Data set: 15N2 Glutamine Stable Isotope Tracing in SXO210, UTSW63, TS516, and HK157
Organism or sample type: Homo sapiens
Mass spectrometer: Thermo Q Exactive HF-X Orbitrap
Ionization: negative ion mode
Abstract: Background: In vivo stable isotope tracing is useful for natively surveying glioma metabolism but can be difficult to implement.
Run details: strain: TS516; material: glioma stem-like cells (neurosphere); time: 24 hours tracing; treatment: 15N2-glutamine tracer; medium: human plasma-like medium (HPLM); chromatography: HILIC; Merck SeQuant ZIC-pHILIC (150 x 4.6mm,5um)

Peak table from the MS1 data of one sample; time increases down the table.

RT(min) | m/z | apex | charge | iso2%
8.13 | 186.038 | 8.2e4 | - | -
8.13 | 384.011 | 8.0e4 | - | -
8.13 | 425.030 | 7.0e4 | - | -
8.13 | 228.064 | 6.4e4 | - | -
8.13 | 533.106 | 6.0e4 | - | -
8.13 | 78.946 | 5.8e4 | - | -
8.13 | 138.982 | 5.8e4 | - | -
8.13 | 110.940 | 4.7e4 | - | -
8.13 | 76.770 | 4.6e4 | - | -
8.13 | 118.951 | 4.5e4 | - | -
8.13 | 94.963 | 4.0e4 | - | -
8.15 | 245.077 | 4.2e5 | - | -
8.15 | 254.078 | 3.8e5 | - | -
8.15 | 653.139 | 2.5e5 | - | -
8.15 | 143.046 | 2.5e5 | - | -
8.15 | 428.058 | 2.4e5 | - | -
8.15 | 210.088 | 2.2e5 | - | -
8.15 | 105.032 | 1.9e5 | - | -
8.15 | 424.033 | 1.8e5 | - | -
8.15 | 224.851 | 1.8e5 | - | -
8.15 | 255.075 | 1.6e5 | - | -
8.15 | 76.520 | 1.6e5 | - | -
8.15 | 291.083 | 1.5e5 | - | -
8.15 | 229.096 | 1.3e5 | - | -
8.15 | 157.087 | 1.3e5 | - | -
8.15 | 284.098 | 1.1e5 | - | -
8.15 | 242.085 | 1.1e5 | - | -
8.15 | 260.088 | 1.0e5 | - | -
8.15 | 310.066 | 8.8e4 | - | -
8.15 | 122.022 | 8.4e4 | - | -
8.15 | 386.017 | 7.5e4 | - | -
8.15 | 170.012 | 7.2e4 | - | -
8.15 | 149.994 | 7.0e4 | - | -
8.15 | 410.050 | 6.7e4 | - | -
8.15 | 124.040 | 6.4e4 | - | -
8.15 | 227.201 | 6.4e4 | - | -
8.15 | 168.003 | 6.3e4 | - | -
8.15 | 137.003 | 6.2e4 | - | -
8.15 | 168.975 | 5.4e4 | - | -
8.15 | 165.040 | 4.9e4 | - | -
8.15 | 109.040 | 4.2e4 | - | -
8.15 | 182.020 | 3.8e4 | - | -
8.17 | 102.056 | 6.2e5 | - | -
8.17 | 654.136 | 2.0e5 | - | -
8.17 | 664.117 | 1.9e5 | - | -
8.17 | 675.121 | 1.5e5 | - | -
8.17 | 177.034 | 1.2e5 | - | -
8.17 | 350.039 | 1.0e5 | - | -
8.17 | 635.142 | 8.9e4 | - | -
8.17 | 136.943 | 7.6e4 | - | -
8.17 | 691.095 | 7.6e4 | - | -
8.17 | 76.769 | 6.7e4 | - | -
8.17 | 126.019 | 5.2e4 | - | -
8.17 | 112.051 | 5.1e4 | - | -
8.19 | 195.051 | 5.5e5 | - | -
8.19 | 306.173 | 4.0e5 | - | -
8.19 | 345.029 | 3.6e5 | 1 | -
8.19 | 676.119 | 1.1e5 | - | -
8.19 | 379.135 | 8.6e4 | - | -
8.19 | 246.074 | 8.5e4 | - | -
8.19 | 511.124 | 8.4e4 | - | -
8.19 | 377.085 | 7.7e4 | - | -
8.19 | 237.091 | 3.9e4 | - | -
8.21 | 131.082 | 7.1e5 | - | -
8.21 | 351.037 | 5.9e4 | - | -
8.21 | 89.043 | 5.4e4 | - | -
8.21 | 187.061 | 4.6e4 | - | -
8.23 | 146.079 | 5.2e5 | 1 | -
8.23 | 224.853 | 2.1e5 | - | -
8.23 | 146.057 | 1.8e5 | - | -
8.23 | 159.066 | 1.3e5 | - | -
8.23 | 134.047 | 1.2e5 | - | -
8.23 | 343.123 | 6.4e4 | - | -
8.23 | 281.978 | 6.2e4 | - | -
8.23 | 142.004 | 5.7e4 | - | -
8.25 | 265.148 | 2.1e5 | - | -
8.25 | 515.090 | 1.6e5 | - | -
8.25 | 535.049 | 1.3e5 | - | -
8.25 | 498.090 | 1.3e5 | - | -
8.25 | 377.012 | 1.2e5 | - | -
8.25 | 513.067 | 1.2e5 | - | -
8.25 | 516.087 | 1.1e5 | - | -
8.25 | 114.056 | 9.4e4 | - | -
8.25 | 164.994 | 9.1e4 | - | -
8.25 | 514.063 | 8.0e4 | - | -
8.25 | 240.062 | 8.0e4 | - | -
8.25 | 272.032 | 7.8e4 | - | -
8.25 | 139.007 | 7.4e4 | - | -
8.25 | 206.001 | 7.1e4 | - | -
8.25 | 299.025 | 5.0e4 | - | -
8.27 | 169.024 | 7.6e5 | - | -
8.27 | 353.036 | 6.7e5 | - | -
8.27 | 338.060 | 6.6e5 | - | -
8.27 | 354.033 | 6.2e5 | - | -
8.27 | 331.054 | 6.0e5 | 1 | 25
8.27 | 375.018 | 5.7e5 | - | -
8.27 | 184.001 | 3.6e5 | - | -
8.27 | 250.019 | 2.5e5 | - | -
8.27 | 228.049 | 1.7e5 | - | -
8.27 | 98.025 | 1.7e5 | - | -
